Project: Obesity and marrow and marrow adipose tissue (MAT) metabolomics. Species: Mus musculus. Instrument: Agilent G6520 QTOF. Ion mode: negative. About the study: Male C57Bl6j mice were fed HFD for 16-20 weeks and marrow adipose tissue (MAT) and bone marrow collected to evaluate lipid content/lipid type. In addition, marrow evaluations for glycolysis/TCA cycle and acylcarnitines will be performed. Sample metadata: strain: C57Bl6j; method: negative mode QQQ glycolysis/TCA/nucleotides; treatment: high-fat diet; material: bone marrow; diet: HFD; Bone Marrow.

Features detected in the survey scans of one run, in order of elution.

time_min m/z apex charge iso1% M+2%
20.09 470.257 1.2e3 - - -
20.11 310.904 1.7e3 - - -
20.13 210.932 2.5e3 - - -
20.14 288.910 3.6e3 - - -
20.16 325.020 2.2e3 1 21 -
20.16 287.912 1.4e3 - - -
20.16 366.888 1.1e3 - - -
20.17 160.842 2.1e3 - - -
20.21 310.903 1.9e3 - - -
20.21 504.576 1.9e3 2 47 -
20.21 469.544 1.2e3 2 43 -
20.22 339.036 1.1e3 - - -
20.26 154.945 3.7e3 - - -
20.26 503.277 1.4e3 - - -
20.27 272.001 2.0e3 - - -
20.27 444.242 1.2e3 - - -
20.29 364.890 1.8e3 - - -
20.29 488.284 1.4e3 - - -
20.31 489.280 2.2e3 - - -
20.31 312.906 1.3e3 - - -
20.32 234.922 2.1e3 - - -
20.32 620.025 1.4e3 - - -
20.32 742.068 1.2e3 1 34 -
20.36 162.839 2.1e3 - - -
20.39 800.070 2.7e3 3 145 -
20.39 279.234 1.3e3 - - -
20.42 108.902 3.1e3 - - -
20.42 110.899 2.0e3 - - -
20.42 346.056 1.9e3 - - -
20.42 362.053 1.7e3 - - -
20.42 141.016 1.6e3 - - -
20.42 384.996 1.3e3 - - -
20.42 92.929 1.3e3 - - -
20.42 151.027 1.1e3 - - -
20.47 372.971 3.0e3 1 20 -
20.47 293.998 1.8e3 - - -
20.47 87.009 1.7e3 - - -
20.47 147.031 1.6e3 - - -
20.47 213.003 1.2e3 - - -
20.49 411.079 2.1e3 - - -
